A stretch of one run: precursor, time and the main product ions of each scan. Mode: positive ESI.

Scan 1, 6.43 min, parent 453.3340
57.071 6
64.050 10
64.053 82
81.070 7
234.158 6
267.724 6
453.336 100

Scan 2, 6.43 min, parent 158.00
74.938 38
76.934 15
78.998 8
92.948 12
94.944 5
97.008 15
102.092 10
106.992 44
115.964 100
116.961 4
117.960 48
125.003 51
133.975 17
135.970 7

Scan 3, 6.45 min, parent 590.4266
57.071 20
69.070 5
71.086 46
85.102 25
87.044 10
89.060 100
121.065 37
121.101 4
133.086 32
147.080 11
149.096 4
165.091 12
247.206 32
291.231 11

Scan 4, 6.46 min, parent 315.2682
81.070 63
93.070 29
95.086 49
105.070 24
109.101 26
119.086 29
121.101 26
145.101 48
149.133 38
159.117 100
161.132 26
173.133 31
215.179 23
315.269 25

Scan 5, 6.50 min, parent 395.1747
57.071 4
64.065 3
64.069 6
81.070 3
95.086 4
96.081 3
98.097 100
121.101 3
133.101 3
147.117 3
159.117 3
182.154 18
311.117 50
312.119 3

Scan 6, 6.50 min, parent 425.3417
63.965 45
81.070 71
93.070 44
95.086 100
107.086 60
109.101 57
121.101 64
133.101 40
135.117 42
147.117 44
149.133 69
159.117 48
161.133 56
163.148 38

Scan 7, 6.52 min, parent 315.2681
57.071 32
71.086 21
81.070 56
95.086 55
107.086 24
109.101 27
119.086 26
121.101 25
145.101 54
149.133 31
159.117 100
161.133 24
173.133 30
215.179 30

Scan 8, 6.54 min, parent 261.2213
67.055 49
79.055 59
81.070 83
93.070 100
95.086 70
107.086 91
109.101 44
121.101 91
133.101 31
135.117 72
149.132 55
163.148 47
243.211 52
261.221 64

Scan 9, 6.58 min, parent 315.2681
81.070 44
93.070 28
95.086 55
107.086 29
109.101 38
119.086 30
121.101 31
145.101 46
149.132 25
159.117 100
161.133 21
173.132 33
215.179 26
315.266 30

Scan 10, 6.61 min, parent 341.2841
81.070 94
93.070 63
95.086 91
107.086 64
109.102 72
119.086 100
121.101 66
135.117 48
149.132 64
159.117 62
161.132 48
163.148 50
283.242 83
323.273 47

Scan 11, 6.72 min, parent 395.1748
57.071 4
81.070 4
95.086 4
96.081 3
98.097 100
107.086 3
121.101 3
133.101 2
147.117 3
159.117 3
182.154 18
294.091 3
311.117 54
312.121 5

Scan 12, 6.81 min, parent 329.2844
75.027 38
81.070 88
93.037 48
93.070 53
95.086 100
107.086 73
109.101 73
119.086 43
121.101 73
133.101 54
135.117 49
147.117 58
161.132 60
203.179 38

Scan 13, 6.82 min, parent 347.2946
64.001 36
71.050 37
81.070 67
93.070 57
95.086 100
107.086 61
109.101 70
119.086 42
121.101 53
133.101 39
135.117 51
147.117 39
161.132 34
163.148 33

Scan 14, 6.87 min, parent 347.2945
69.070 73
81.070 51
93.070 37
95.086 46
107.086 30
109.101 32
111.117 100
119.086 31
121.101 82
133.101 22
135.117 33
147.117 18
173.132 14
175.148 43

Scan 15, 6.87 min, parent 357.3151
69.071 40
81.070 94
93.070 42
95.086 100
107.086 61
109.101 73
115.964 55
119.086 38
121.101 56
123.117 57
135.117 45
149.132 60
161.132 46
163.148 38

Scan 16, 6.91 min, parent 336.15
131.000 20
140.984 22
143.000 18
155.000 21
157.016 57
169.016 32
170.995 24
174.990 78
176.985 20
185.011 36
189.006 100
191.000 34
203.021 29
225.042 32

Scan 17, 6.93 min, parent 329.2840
57.071 33
69.070 43
81.070 100
93.070 26
95.086 68
107.086 44
109.101 44
119.086 35
121.101 46
133.101 36
147.117 33
159.117 26
161.132 27
173.132 24

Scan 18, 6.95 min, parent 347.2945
67.055 20
69.071 30
81.070 71
83.086 55
93.070 30
95.086 100
97.102 52
105.070 23
107.086 61
109.102 95
121.101 60
123.117 88
133.101 37
151.112 19

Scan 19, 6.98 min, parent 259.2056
69.071 31
71.050 25
85.065 27
109.101 22
119.086 41
123.117 28
133.101 32
145.101 31
159.117 41
161.133 29
171.117 21
175.148 100
201.164 41
259.205 49

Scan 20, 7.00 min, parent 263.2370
67.055 60
69.070 20
81.070 89
83.086 17
93.070 25
95.086 100
107.086 19
109.101 49
121.101 26
123.081 18
123.117 24
133.101 18
245.226 15
263.236 17

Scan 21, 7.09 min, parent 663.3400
81.070 1
93.071 1
95.086 1
97.065 1
109.102 1
255.803 1
265.102 1
543.387 32
544.389 5
663.333 100

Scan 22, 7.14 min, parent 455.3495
69.070 6
81.070 4
93.070 3
95.086 9
105.070 3
107.086 4
121.101 6
173.021 4
181.207 3
201.165 3
205.001 3
279.005 3
329.153 3
455.351 100

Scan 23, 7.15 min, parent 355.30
81.070 100
93.070 43
95.086 89
107.086 59
109.101 61
119.086 46
121.101 55
135.117 45
147.117 36
149.132 66
159.117 38
173.132 35
189.164 64
308.900 54

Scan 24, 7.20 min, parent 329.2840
81.070 72
93.070 52
95.086 98
107.086 73
109.101 77
119.086 59
121.101 100
133.101 62
135.117 59
147.117 58
161.132 43
173.132 43
175.148 50
189.164 58

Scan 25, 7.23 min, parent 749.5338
57.070 6
59.041 6
81.070 8
89.060 10
177.090 6
181.811 6
245.151 11
329.206 7
397.271 7
565.385 7
749.533 100

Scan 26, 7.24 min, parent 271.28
57.071 85
58.074 4
69.070 4
71.086 100
72.090 9
95.086 3
158.154 95
159.157 17
271.282 26

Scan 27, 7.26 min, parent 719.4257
63.956 2
63.960 1
94.027 2
159.077 1
163.048 1
301.179 1
344.221 1
370.200 8
441.237 20
442.240 2
719.425 100

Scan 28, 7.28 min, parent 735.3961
457.230 80
463.246 71
507.334 63
532.388 62
615.281 82
717.536 100

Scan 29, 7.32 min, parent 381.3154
81.070 100
93.070 62
95.086 79
105.070 51
107.086 58
109.101 53
119.086 51
121.102 47
133.101 36
147.117 46
149.133 51
159.117 51
161.133 42
187.148 34

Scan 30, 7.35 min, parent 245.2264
81.070 35
95.086 46
109.102 38
119.086 31
121.101 34
133.101 36
135.117 32
147.117 34
149.133 36
161.133 40
163.148 41
175.148 51
189.164 49
245.227 100

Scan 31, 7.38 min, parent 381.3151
81.070 100
93.070 65
95.086 99
105.070 51
107.086 85
109.102 78
119.086 50
121.101 60
133.101 50
135.117 46
147.117 64
149.132 52
159.117 65
161.132 51

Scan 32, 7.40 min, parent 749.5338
81.071 17
177.088 17
245.151 26
261.147 21
313.214 15
327.193 8
329.209 25
345.204 8
397.271 25
481.327 8
549.394 8
717.502 19
731.523 8
749.532 100

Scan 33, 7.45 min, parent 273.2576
69.071 42
81.070 86
95.086 100
107.086 63
109.101 94
121.101 68
123.117 64
135.117 48
149.132 80
161.132 48
163.148 48
189.164 37
217.195 40
273.257 51

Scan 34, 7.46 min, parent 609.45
67.055 56
69.071 38
81.070 81
93.070 65
95.086 100
107.086 58
109.101 55
119.086 45
121.101 48
133.101 40
135.117 37
145.101 44
159.117 53
609.454 36

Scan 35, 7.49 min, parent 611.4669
67.055 64
69.071 47
81.070 93
89.060 69
93.070 63
95.086 100
107.086 58
109.102 55
119.086 48
121.101 59
133.101 49
145.101 49
147.117 56
159.117 51

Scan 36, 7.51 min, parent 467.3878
81.070 100
93.070 71
95.086 85
105.070 36
107.086 67
109.102 65
119.086 48
121.101 65
133.101 41
135.117 48
145.101 35
147.117 34
149.133 44
161.133 32

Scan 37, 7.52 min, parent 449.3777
81.070 100
93.070 65
95.086 100
105.070 46
107.086 66
109.102 54
119.086 60
121.101 68
133.101 37
135.117 54
147.117 44
149.133 56
159.117 47
161.133 41

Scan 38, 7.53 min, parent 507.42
69.070 40
81.070 100
93.070 55
95.086 93
105.070 45
107.086 80
109.101 70
119.086 46
121.101 66
133.101 41
135.117 43
147.117 47
149.132 42
159.117 38

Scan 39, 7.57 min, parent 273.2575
69.071 44
81.070 94
95.086 100
107.086 67
109.101 97
121.101 64
123.117 62
135.117 55
149.132 80
161.132 50
163.148 59
203.179 44
217.195 47
273.258 49

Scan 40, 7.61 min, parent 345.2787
69.070 47
81.070 79
93.070 61
95.086 100
105.070 32
107.086 65
109.102 82
119.086 34
121.101 65
123.117 33
133.101 37
135.117 32
159.117 36
161.132 39

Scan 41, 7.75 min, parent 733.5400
89.061 8
177.089 4
259.169 4
261.148 9
329.210 13
343.225 4
413.269 8
465.336 9
481.331 9
549.391 13
617.457 7
701.511 25
715.529 11
733.540 100

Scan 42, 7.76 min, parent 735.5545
63.898 28
193.120 8
263.162 6
331.225 11
345.241 7
415.283 8
483.343 9
551.407 17
619.469 6
635.470 11
702.515 8
703.523 10
717.543 11
735.552 100

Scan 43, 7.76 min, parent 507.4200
69.071 45
81.070 100
93.070 60
95.086 87
107.086 79
109.102 80
119.086 58
121.101 64
133.101 39
135.117 48
145.101 38
147.117 46
159.117 40
161.133 40

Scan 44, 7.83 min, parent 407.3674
69.070 38
81.070 100
95.086 96
107.086 47
109.102 76
119.086 42
121.101 53
123.117 35
135.117 44
147.117 35
149.133 39
159.117 42
161.132 34
407.368 41

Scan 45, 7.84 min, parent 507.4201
69.070 40
81.070 100
93.070 57
95.086 81
105.070 36
107.086 61
109.102 63
119.086 50
121.101 67
133.101 37
135.117 41
149.133 32
159.117 39
161.132 35

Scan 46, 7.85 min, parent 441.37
81.071 72
95.086 98
107.086 68
109.102 100
119.086 50
121.102 77
123.117 51
133.102 48
135.117 60
137.133 36
147.117 58
149.133 74
161.133 43
189.164 38

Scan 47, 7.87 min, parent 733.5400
245.151 24
261.144 9
313.214 22
329.210 19
343.225 6
345.204 6
411.287 11
465.334 14
481.329 18
549.391 11
633.445 6
701.510 31
715.528 20
733.540 100

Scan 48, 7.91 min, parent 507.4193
81.070 100
93.070 62
95.086 94
105.070 47
107.086 83
109.102 77
119.086 56
121.101 69
133.101 45
135.117 49
145.101 41
147.117 52
159.117 43
161.133 46

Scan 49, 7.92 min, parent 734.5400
177.089 20
245.152 75
259.167 19
313.214 40
329.208 31
381.277 35
465.334 33
549.392 26
633.452 20
701.512 41
702.514 35
703.525 30
716.530 25
734.543 100

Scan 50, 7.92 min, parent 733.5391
245.151 26
259.168 17
313.212 20
329.208 9
345.202 17
381.276 24
397.270 9
413.264 10
465.333 22
481.330 10
549.390 21
701.515 38
715.520 10
733.540 100

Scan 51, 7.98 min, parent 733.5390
177.089 10
245.152 33
261.146 10
313.214 40
329.208 10
343.224 10
381.277 18
397.266 16
413.267 10
549.391 19
633.451 10
701.505 29
715.525 11
733.539 100

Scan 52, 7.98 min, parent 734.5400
108.055 28
175.110 23
177.089 35
229.120 22
245.151 62
259.167 24
261.146 28
313.213 66
329.209 43
413.267 29
465.334 24
701.507 31
702.508 31
734.543 100

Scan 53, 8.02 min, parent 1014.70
1013.695 99
1014.698 100

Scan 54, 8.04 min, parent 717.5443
63.913 26
89.060 8
108.055 7
245.151 12
313.214 17
327.231 7
329.209 10
397.272 10
533.397 9
601.459 9
617.458 7
685.517 8
699.529 15
717.543 100

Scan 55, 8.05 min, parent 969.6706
969.669 100

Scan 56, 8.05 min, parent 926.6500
925.643 100
926.646 99

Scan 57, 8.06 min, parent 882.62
63.955 2
882.618 100

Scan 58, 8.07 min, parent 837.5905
837.590 100

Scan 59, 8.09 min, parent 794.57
793.568 100
794.571 81

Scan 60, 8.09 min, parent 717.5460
89.060 4
108.055 3
175.109 5
245.151 11
259.166 3
313.213 9
329.207 4
397.269 10
465.333 10
533.396 10
601.456 3
685.504 4
699.526 13
717.543 100

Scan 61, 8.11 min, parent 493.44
81.070 76
95.086 100
107.086 54
109.101 89
119.086 59
121.101 61
123.117 45
133.101 27
135.117 49
147.117 33
149.132 47
159.117 31
161.132 33
163.148 32

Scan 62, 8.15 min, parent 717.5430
108.055 5
175.110 5
177.089 5
245.151 13
259.167 4
313.213 11
327.230 4
329.208 11
397.269 5
465.334 23
533.393 4
685.516 27
699.529 11
717.543 100

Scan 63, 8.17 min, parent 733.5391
161.058 5
177.089 15
245.152 21
259.168 7
313.181 6
313.215 18
327.231 6
329.209 17
343.225 6
397.274 10
549.392 6
633.447 6
701.508 14
733.543 100

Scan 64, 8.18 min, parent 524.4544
57.071 31
63.932 4
63.936 5
69.071 5
71.086 30
73.066 6
83.086 4
85.102 21
87.045 4
89.061 100
97.102 5
99.118 3
133.086 22
177.113 3

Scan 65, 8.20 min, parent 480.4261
57.071 31
63.933 15
69.071 6
71.086 30
73.066 5
81.071 6
83.086 5
85.102 18
89.060 100
95.086 6
107.086 4
119.086 4
121.102 4
133.086 25

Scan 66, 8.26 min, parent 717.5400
93.032 8
175.110 8
177.089 8
245.152 21
259.167 11
313.212 13
329.209 11
397.271 20
533.395 15
601.461 8
617.452 13
685.520 16
699.537 14
717.544 100

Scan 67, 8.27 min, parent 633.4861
80.024 3
106.040 3
108.055 11
160.086 6
176.117 5
245.151 22
327.232 5
381.275 3
449.338 14
465.335 4
517.406 4
533.396 6
615.471 3
633.484 100

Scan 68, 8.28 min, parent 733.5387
177.088 9
191.103 4
245.152 8
259.168 3
261.145 4
313.212 4
329.209 20
343.221 6
345.205 4
397.269 4
565.382 3
701.510 5
715.520 8
733.536 100

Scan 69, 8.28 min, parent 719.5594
176.118 2
177.088 1
194.130 2
245.152 2
342.325 1
361.233 1
399.288 8
449.340 2
619.478 1
686.524 2
700.541 2
701.550 7
702.552 1
719.560 100

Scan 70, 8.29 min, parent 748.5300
89.060 1
95.086 1
463.252 4
464.255 1
748.526 100

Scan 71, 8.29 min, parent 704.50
89.060 1
419.225 4
420.228 1
704.500 100

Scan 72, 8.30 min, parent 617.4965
53.005 39
81.070 74
83.055 46
93.070 100
95.086 55
107.086 70
109.102 48
119.087 51
161.133 53
175.111 43
252.881 40
305.048 46
362.902 49

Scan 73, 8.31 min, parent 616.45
331.173 3
332.176 1
616.448 100

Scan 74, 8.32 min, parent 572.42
63.863 3
287.146 4
572.422 100

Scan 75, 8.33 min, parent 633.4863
107.085 3
108.054 4
176.118 4
245.152 13
259.166 4
301.923 3
327.226 4
465.332 15
517.402 5
544.998 3
601.456 5
633.484 100

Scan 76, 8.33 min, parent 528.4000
63.935 3
243.120 3
528.395 100

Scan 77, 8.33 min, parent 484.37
199.094 2
484.369 100

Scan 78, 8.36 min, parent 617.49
64.988 37
81.070 80
93.070 64
95.086 100
105.070 45
107.086 44
119.086 66
121.101 54
122.899 38
127.060 46
289.691 43

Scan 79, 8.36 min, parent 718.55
108.055 12
177.089 15
245.152 18
259.168 12
261.147 16
313.214 24
329.209 19
331.226 12
465.335 16
517.401 15
685.518 18
686.513 13
687.531 13
718.547 100

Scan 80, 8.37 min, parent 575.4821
81.070 100
93.070 53
95.086 100
105.070 42
107.086 70
109.101 74
119.086 49
121.101 65
133.101 44
135.117 51
147.117 48
149.132 42
159.117 45
161.133 40

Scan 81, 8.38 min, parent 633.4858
108.055 6
123.892 3
177.089 10
243.174 3
245.151 5
313.213 14
365.763 3
381.275 5
397.272 3
492.170 3
533.396 11
601.456 15
615.474 6
633.487 100

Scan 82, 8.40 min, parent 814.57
311.295 2
435.255 3
447.217 4
448.221 2
461.234 8
462.237 5
507.279 8
508.280 4
534.263 24
535.270 100
536.274 50
537.277 4

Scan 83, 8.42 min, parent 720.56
108.055 6
193.120 7
194.128 16
245.151 21
263.162 71
264.166 12
331.224 4
345.241 9
551.407 14
552.414 7
619.471 5
701.542 8
702.549 9
720.560 100

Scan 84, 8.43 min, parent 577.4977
69.070 44
81.070 100
93.070 60
95.086 100
107.086 82
109.101 84
119.086 48
121.101 82
123.117 46
133.101 42
135.117 52
147.117 37
149.133 54
161.132 34

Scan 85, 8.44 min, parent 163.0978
54.035 89
81.045 75
82.053 5
95.061 11
107.086 9
113.964 6
120.056 5
121.064 10
121.076 6
122.071 94
123.079 8
136.087 41
140.082 5
163.098 100

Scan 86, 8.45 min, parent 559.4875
69.070 42
81.070 100
93.070 47
95.086 94
107.086 71
109.101 76
119.086 49
121.101 62
123.117 40
133.101 37
135.117 48
147.117 39
149.132 49
159.117 41

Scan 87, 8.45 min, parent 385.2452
57.071 3
63.935 3
71.086 4
77.017 2
102.012 42
118.973 5
160.995 78
231.099 2
273.120 100
274.123 6
385.245 32

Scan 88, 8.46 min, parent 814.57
435.253 3
447.216 5
461.233 8
462.237 7
507.277 9
508.278 4
534.262 24
535.269 100
536.273 50
537.278 4

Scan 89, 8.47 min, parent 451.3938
81.070 97
93.070 56
95.086 100
107.086 70
109.102 70
119.086 42
121.101 65
123.117 42
133.101 37
135.117 53
147.117 47
149.133 61
161.132 41
163.148 37

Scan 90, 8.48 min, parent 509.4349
69.070 35
81.070 100
93.070 52
95.086 95
105.070 31
107.086 62
109.101 74
119.086 40
121.101 64
133.101 33
135.117 46
147.117 37
149.132 41
161.132 35

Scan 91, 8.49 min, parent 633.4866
81.071 4
108.055 4
130.051 4
161.093 4
175.110 7
230.065 4
245.151 66
327.227 6
395.291 5
465.329 12
533.395 4
535.327 4
601.453 16
633.482 100

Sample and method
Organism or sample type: Euphorbiaceae
Mass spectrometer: Q-Exactive Plus
Preparation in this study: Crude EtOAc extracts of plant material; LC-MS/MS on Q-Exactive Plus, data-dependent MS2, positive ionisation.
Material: plant crude extract
Setting: New Caledonia
Method: Q-Exactive Plus, ddMS2, positive mode
Extract: ethyl acetate
Title: New Caledonian Euphorbiaceae part2
